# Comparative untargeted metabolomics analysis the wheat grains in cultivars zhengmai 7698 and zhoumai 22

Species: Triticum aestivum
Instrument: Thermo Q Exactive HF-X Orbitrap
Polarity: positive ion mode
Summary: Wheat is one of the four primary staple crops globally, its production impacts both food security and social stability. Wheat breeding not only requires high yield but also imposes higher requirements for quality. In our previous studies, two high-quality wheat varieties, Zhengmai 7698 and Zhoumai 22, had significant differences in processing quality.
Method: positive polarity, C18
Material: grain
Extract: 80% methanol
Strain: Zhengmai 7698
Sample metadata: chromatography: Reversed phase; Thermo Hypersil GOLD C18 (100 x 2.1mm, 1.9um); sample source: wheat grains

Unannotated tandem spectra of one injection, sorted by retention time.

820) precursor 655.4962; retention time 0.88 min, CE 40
170.8179 / 123
204.7915 / 94
300.9679 / 180
655.4930 / 1000

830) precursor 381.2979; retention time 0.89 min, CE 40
74.0289 / 75
149.9018 / 66
300.9478 / 104
300.9811 / 91
381.3004 / 1000

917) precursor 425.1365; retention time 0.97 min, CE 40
97.9742 / 175
208.8831 / 440
264.8729 / 311
300.9523 / 910
411.8112 / 348
425.1347 / 1000

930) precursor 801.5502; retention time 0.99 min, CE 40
71.0405 / 183
184.0735 / 221
193.9608 / 188
232.2483 / 160
269.1519 / 174
300.9480 / 291
750.4894 / 161
801.5483 / 1000

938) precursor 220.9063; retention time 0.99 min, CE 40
58.0659 / 1000
74.0607 / 43
148.0757 / 64
160.0757 / 71
174.9009 / 40
192.9113 / 35
202.8954 / 38
216.7851 / 40
220.9062 / 84

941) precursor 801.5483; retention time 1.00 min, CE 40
76.0718 / 110
184.0736 / 97
214.9477 / 1000
214.9743 / 283
293.7323 / 95
300.9721 / 282
311.0734 / 89
320.8231 / 105
410.7053 / 97
699.3149 / 123
801.5496 / 765

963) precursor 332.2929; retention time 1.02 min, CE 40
63.0813 / 98
68.0414 / 100
72.9376 / 114
95.8908 / 115
200.8303 / 108
216.8887 / 1000
300.9708 / 296
332.2919 / 588

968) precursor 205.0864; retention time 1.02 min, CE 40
58.0658 / 1000
108.0811 / 31
146.0598 / 33
159.0808 / 30
177.9567 / 37
190.9965 / 33
191.9721 / 37

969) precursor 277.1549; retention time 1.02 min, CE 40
51.9407 / 83
55.9351 / 229
72.9378 / 416
84.9603 / 72
114.0914 / 149
190.8733 / 345
191.8806 / 151
206.8692 / 160
207.8765 / 135
208.8839 / 1000
209.8883 / 134
218.8683 / 338
219.8726 / 110
220.8844 / 291
224.8793 / 102
226.8952 / 115
236.8783 / 179
248.8793 / 316
258.8637 / 166
261.8892 / 301
263.9056 / 84
277.1537 / 446

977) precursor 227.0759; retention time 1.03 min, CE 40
55.9352 / 336
90.9767 / 60
130.9817 / 102
144.9972 / 108
167.0704 / 53
168.9250 / 68
169.9327 / 82
181.9330 / 41
183.9122 / 1000
185.0284 / 118
185.9290 / 68
186.9358 / 57
187.0446 / 54
196.9195 / 72
201.9229 / 481
203.9394 / 108
208.8824 / 35
209.9275 / 89
213.9227 / 93
214.9307 / 35
219.9333 / 126
227.0741 / 44

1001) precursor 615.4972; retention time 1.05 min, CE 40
67.0552 / 53
216.1543 / 86
216.1792 / 361
300.9479 / 64
300.9783 / 48
547.5582 / 47
615.4946 / 1000

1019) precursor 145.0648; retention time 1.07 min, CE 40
55.9352 / 275
56.9430 / 270
72.9378 / 552
72.9422 / 145
74.0796 / 143
76.0406 / 196
84.9603 / 1000
90.9482 / 311
116.9639 / 248
117.0392 / 229
130.9814 / 343

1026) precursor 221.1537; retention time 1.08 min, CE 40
58.0658 / 1000
74.0606 / 46
104.1074 / 32
148.0758 / 61
160.0758 / 65
174.9005 / 34
192.9116 / 37
202.8963 / 39
215.7948 / 51

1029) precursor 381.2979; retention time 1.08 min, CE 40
97.9872 / 80
189.9863 / 84
208.8847 / 107
216.7665 / 766
300.9543 / 212
327.2970 / 89
381.2997 / 1000

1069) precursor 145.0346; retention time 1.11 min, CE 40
68.9829 / 396
99.0290 / 422
117.0399 / 798
145.0348 / 1000

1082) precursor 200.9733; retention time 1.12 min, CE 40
68.9828 / 73
84.9604 / 107
86.9934 / 65
98.9781 / 146
116.9887 / 283
126.9729 / 91
130.9817 / 99
134.9989 / 295
142.0517 / 68
144.9831 / 178
153.0101 / 62
155.0189 / 109
158.9766 / 103
159.0132 / 271
162.9939 / 492
172.9781 / 191
173.0121 / 69
173.0298 / 212
183.0135 / 74
187.0088 / 60
190.9888 / 1000
200.9732 / 365

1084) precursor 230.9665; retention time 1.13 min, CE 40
84.9603 / 1000
86.9932 / 169
101.0088 / 293
105.0038 / 154
119.0191 / 210
129.0035 / 527
131.0190 / 179
143.0190 / 254
145.0347 / 200
147.0139 / 681
155.0192 / 240
157.0347 / 369
159.0135 / 166
161.0296 / 298
167.0191 / 199
173.0298 / 330
185.0298 / 765
189.0246 / 288
203.0403 / 578
213.0247 / 291
216.2509 / 220
216.9506 / 544

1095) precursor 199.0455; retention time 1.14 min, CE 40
74.0970 / 42
95.0495 / 200
123.0441 / 149
125.0234 / 83
140.0464 / 1000
155.0701 / 263
159.0130 / 39
181.0495 / 60

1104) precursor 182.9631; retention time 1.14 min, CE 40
77.9517 / 87
93.9363 / 209
94.9442 / 132
95.0496 / 265
105.0338 / 1000
105.9351 / 109
106.9434 / 83
108.9594 / 85
118.9800 / 235
120.9800 / 128
123.0442 / 297
134.9747 / 145
136.9723 / 453
137.0595 / 104
138.9909 / 216
140.9487 / 154
154.9079 / 84
154.9834 / 194
155.0191 / 289
155.0699 / 101
164.9699 / 413
173.0296 / 118

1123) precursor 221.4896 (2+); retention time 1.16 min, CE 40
58.0658 / 871
100.9755 / 95
118.9859 / 159
132.9792 / 61
136.9962 / 155
146.9225 / 67
146.9805 / 135
156.9650 / 113
164.9332 / 96
164.9914 / 270
165.9409 / 76
174.9758 / 407
175.9763 / 92
184.9596 / 75
192.9865 / 1000
193.9872 / 147
202.9706 / 902
203.9719 / 148
206.9268 / 118
218.9842 / 73
234.9975 / 117
243.9977 / 81

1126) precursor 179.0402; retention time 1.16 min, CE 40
59.0499 / 77
59.9412 / 71
68.9828 / 72
73.9568 / 93
84.9598 / 94
86.9932 / 141
90.9482 / 76
91.9672 / 82
102.9693 / 123
104.9850 / 95
105.0036 / 157
117.9826 / 97
118.9428 / 88
119.0191 / 73
132.9794 / 1000
133.9769 / 119
135.9930 / 81
136.9533 / 74
147.0322 / 82
147.0501 / 97
150.9901 / 280
151.9876 / 84

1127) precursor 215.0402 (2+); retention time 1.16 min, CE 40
84.0814 / 226
84.9604 / 146
130.9819 / 271
158.9278 / 114
158.9765 / 242
162.9934 / 142
169.0344 / 121
172.9785 / 90
173.0287 / 172
187.0275 / 138
187.0457 / 203
190.9888 / 332
196.9204 / 96
197.0300 / 114
198.0612 / 173
200.9726 / 149
201.0246 / 198
215.0392 / 312
218.9837 / 1000
219.9849 / 108
220.7759 / 133
233.0504 / 94

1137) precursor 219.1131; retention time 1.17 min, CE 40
72.0814 / 62
84.9603 / 57
98.9782 / 128
116.9885 / 261
126.9728 / 82
132.9793 / 32
134.9989 / 238
144.9832 / 212
154.9674 / 119
162.9938 / 406
163.9941 / 46
172.9782 / 386
173.9789 / 40
176.9336 / 85
182.9627 / 77
190.9887 / 1000
191.9900 / 117
200.9731 / 815
201.9743 / 92
204.9285 / 247
205.9288 / 34
219.1128 / 300

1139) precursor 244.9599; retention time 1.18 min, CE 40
59.0318 / 251
61.0111 / 114
73.0477 / 204
75.0268 / 133
77.0424 / 194
84.9602 / 107
91.0583 / 219
93.0371 / 192
105.0036 / 91
176.9340 / 379
183.9133 / 112
185.0299 / 232
190.9886 / 249
203.0403 / 93
204.9288 / 749
213.0259 / 93
218.8694 / 95
220.8847 / 103
222.9397 / 217
226.9514 / 279
231.0349 / 202
244.9605 / 1000

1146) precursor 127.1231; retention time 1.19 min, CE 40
68.9828 / 448
86.9930 / 278
99.0294 / 253
105.0032 / 137
112.9477 / 67
114.0043 / 64
117.0399 / 1000
118.0405 / 70

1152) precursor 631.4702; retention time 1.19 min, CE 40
50.0475 / 95
53.8445 / 105
62.3830 / 113
90.6531 / 101
123.5133 / 98
126.3608 / 89
215.4910 / 108
215.9671 / 1000
300.9577 / 275
406.5268 / 103

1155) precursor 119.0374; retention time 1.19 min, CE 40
56.9430 / 212
68.9828 / 1000
72.9376 / 167
86.9932 / 747
90.9482 / 180
101.0086 / 130
105.0036 / 500

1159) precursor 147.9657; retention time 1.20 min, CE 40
59.6877 / 791
62.1127 / 1000
97.9386 / 736

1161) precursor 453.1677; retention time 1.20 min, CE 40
99.8793 / 61
114.8934 / 101
122.9246 / 1000
124.9231 / 196
223.0249 / 97
235.1712 / 61
284.9945 / 224
300.9451 / 217
300.9876 / 131
323.8142 / 189
341.4098 / 64
395.7432 / 67
453.1677 / 541

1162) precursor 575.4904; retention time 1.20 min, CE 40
90.9896 / 53
122.9245 / 1000
124.9224 / 366
178.9550 / 55
206.8863 / 182
208.8835 / 150
217.9074 / 118
217.9327 / 256
236.9048 / 95
238.9025 / 94
300.9494 / 81
320.8654 / 301
321.8659 / 96
322.8644 / 423
323.8123 / 129
323.8623 / 52
336.8465 / 63
338.8429 / 81
575.4945 / 333

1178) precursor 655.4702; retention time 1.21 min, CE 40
70.9464 / 109
215.1547 / 1000
215.1808 / 334
215.7905 / 116
268.9460 / 110
300.9645 / 419

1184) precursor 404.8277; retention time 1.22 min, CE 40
122.9247 / 1000
235.0574 / 34
236.9048 / 504
237.0394 / 170
253.0302 / 51
320.8661 / 109

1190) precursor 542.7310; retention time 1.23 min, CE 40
122.9246 / 1000
206.8859 / 671
290.8471 / 473

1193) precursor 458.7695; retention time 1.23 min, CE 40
122.9246 / 1000
206.8860 / 787
290.8474 / 130

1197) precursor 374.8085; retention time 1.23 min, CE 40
122.9246 / 1000
206.8859 / 770

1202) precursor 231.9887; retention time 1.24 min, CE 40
70.0658 / 17
116.0709 / 8
158.0930 / 7
173.0923 / 6
215.1152 / 6
231.9885 / 1000

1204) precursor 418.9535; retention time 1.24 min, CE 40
136.9400 / 65
250.8079 / 67
251.0306 / 1000
252.0338 / 31
256.9827 / 35

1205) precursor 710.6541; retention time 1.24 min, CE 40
122.9246 / 820
206.8854 / 247
244.7837 / 166
255.9763 / 179
290.8483 / 734
300.9696 / 1000
324.9620 / 167
402.0336 / 212

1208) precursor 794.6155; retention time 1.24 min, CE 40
122.9244 / 322
145.0084 / 80
213.9594 / 394
213.9852 / 1000
290.8470 / 159
300.9743 / 340
354.7425 / 88
465.9323 / 97
635.1910 / 109

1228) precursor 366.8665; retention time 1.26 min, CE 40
104.1075 / 35
112.8961 / 157
114.8931 / 36
169.0072 / 106
171.0241 / 41
184.0734 / 103
187.0184 / 42
196.8782 / 278
203.0533 / 47
204.0570 / 44
208.9728 / 1000
212.8521 / 432
214.7809 / 37
214.8029 / 156
214.8270 / 44
214.9253 / 39
245.9946 / 47
265.0506 / 134
282.9045 / 78
300.9773 / 42
307.0651 / 63
323.0517 / 35

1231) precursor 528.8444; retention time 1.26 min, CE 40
112.8958 / 1000
114.8930 / 38
170.9738 / 36
186.8282 / 263
191.9462 / 33
208.9724 / 803
210.9709 / 128
234.9901 / 33
245.9935 / 34
247.0017 / 40
253.0000 / 146
295.0110 / 73
307.0127 / 53
366.0355 / 142
367.0425 / 173
378.9819 / 113
381.0791 / 132
396.9451 / 45
397.0428 / 31

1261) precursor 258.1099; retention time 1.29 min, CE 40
60.0815 / 58
86.0969 / 153
104.1071 / 1000
124.9999 / 254
184.0734 / 131
258.1100 / 417

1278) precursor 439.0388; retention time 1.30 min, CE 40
86.0969 / 35
96.9222 / 1000
98.9754 / 42
104.1073 / 82
214.1322 / 35
214.1645 / 173
214.1987 / 44
216.0636 / 74
216.0847 / 92
216.1055 / 40
239.0452 / 35
256.9981 / 35
276.9652 / 39
300.9529 / 64
365.1056 / 75
381.0770 / 56
383.0521 / 40
403.1117 / 51

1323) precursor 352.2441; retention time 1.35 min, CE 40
118.0863 / 1000
214.1751 / 56
235.1652 / 289

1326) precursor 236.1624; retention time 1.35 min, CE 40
118.0863 / 1000
119.0899 / 905
120.0909 / 32

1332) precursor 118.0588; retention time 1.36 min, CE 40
52.0222 / 32
58.0659 / 751
59.0737 / 1000
97.8770 / 30
111.0483 / 31

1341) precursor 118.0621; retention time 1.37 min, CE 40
58.0659 / 711
59.0737 / 1000
74.9826 / 42

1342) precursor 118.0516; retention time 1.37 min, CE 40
53.1724 / 59
58.0659 / 813
59.0737 / 1000

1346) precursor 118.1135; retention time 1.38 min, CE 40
58.0659 / 889
59.0737 / 1000
78.0495 / 65

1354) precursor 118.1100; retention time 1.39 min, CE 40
58.0659 / 787
59.0736 / 1000
95.9216 / 68

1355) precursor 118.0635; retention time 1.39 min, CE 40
58.0659 / 710
59.0737 / 1000
62.5254 / 165
62.5291 / 129

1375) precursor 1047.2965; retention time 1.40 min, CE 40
83.0859 / 264
300.9492 / 1000
328.0654 / 359
426.3836 / 300
543.1320 / 834
647.2636 / 324
710.0298 / 318
851.4477 / 437

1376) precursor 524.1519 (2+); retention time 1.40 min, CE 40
85.0288 / 173
97.0287 / 113
127.0390 / 144
145.0495 / 88
146.0227 / 85
158.9963 / 109
170.9964 / 134
182.0334 / 359
191.0387 / 527
200.0441 / 179
201.0069 / 106
219.0177 / 111
261.0278 / 150
263.0592 / 102
272.0649 / 646
321.0484 / 84
353.0911 / 298
362.0967 / 332
434.1167 / 135
443.1225 / 1000
443.6240 / 252
524.1491 / 383

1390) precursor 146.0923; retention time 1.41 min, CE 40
51.7160 / 942
67.4546 / 771
83.3157 / 734
85.6504 / 845
111.0777 / 1000
130.3220 / 861

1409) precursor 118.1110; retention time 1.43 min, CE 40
58.0659 / 618
58.4729 / 172
59.0737 / 1000
62.4611 / 348
71.6080 / 156

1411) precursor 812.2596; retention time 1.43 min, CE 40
76.0221 / 542
84.0447 / 231
162.0218 / 439
179.0485 / 391
300.9409 / 307
300.9834 / 408
308.0916 / 1000
352.0816 / 119
352.7570 / 156
638.7910 / 134
709.6785 / 216

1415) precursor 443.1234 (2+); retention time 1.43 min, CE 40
73.0290 / 75
85.0289 / 102
97.0288 / 63
127.0390 / 78
146.0230 / 85
155.0283 / 58
158.9965 / 89
161.0282 / 65
170.9965 / 84
182.0335 / 250
182.9965 / 51
191.0388 / 351
200.0442 / 111
201.0070 / 69
219.0176 / 79
261.0283 / 93
272.0649 / 1000
272.5669 / 185
281.0706 / 142
362.0966 / 357
362.5986 / 90
443.1224 / 124

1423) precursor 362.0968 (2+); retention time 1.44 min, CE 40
69.0342 / 115
73.0291 / 82
85.0289 / 321
97.0288 / 125
98.9756 / 72
127.0391 / 179
145.0495 / 121
146.0229 / 86
158.9965 / 208
170.9967 / 129
182.0336 / 192
182.9966 / 78
191.0390 / 442
200.0444 / 336
201.0070 / 106
213.7585 / 108
219.0178 / 131
261.0282 / 166
272.0653 / 371
281.0706 / 1000
281.5726 / 176
362.0967 / 177

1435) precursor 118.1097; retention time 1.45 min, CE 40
54.8946 / 220
58.0659 / 749
59.0737 / 1000
84.0940 / 256

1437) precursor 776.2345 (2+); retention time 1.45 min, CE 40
127.0387 / 97
158.9967 / 88
161.0279 / 63
170.9964 / 117
182.0336 / 263
191.0388 / 486
200.0443 / 99
219.0182 / 75
261.0289 / 117
263.0602 / 95
272.0649 / 625
300.9693 / 322
321.0489 / 101
353.0898 / 75
362.0962 / 199
362.5972 / 62
434.1165 / 107
443.1222 / 703
443.6234 / 286
524.1494 / 1000
524.6506 / 380
709.3660 / 123

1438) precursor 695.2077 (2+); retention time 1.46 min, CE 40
115.7411 / 104
127.0386 / 147
145.0492 / 142
146.0237 / 177
158.9957 / 143
182.0342 / 170
191.0391 / 391
200.0435 / 123
201.0079 / 99
259.0116 / 92
272.0658 / 566
279.0398 / 95
281.0717 / 125
300.9403 / 184
300.9812 / 374
362.0964 / 233
443.1234 / 970
443.6243 / 277
444.1302 / 106
524.1501 / 1000
524.6487 / 432
709.5204 / 150

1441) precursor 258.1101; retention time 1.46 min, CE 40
60.0815 / 55
86.0969 / 144
104.1072 / 1000
124.9999 / 246
184.0735 / 133
258.1103 / 418

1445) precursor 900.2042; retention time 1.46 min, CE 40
166.0988 / 125
216.8090 / 1000
275.9933 / 275
300.9385 / 139
300.9716 / 213
350.2361 / 124
396.0366 / 203
544.9104 / 158
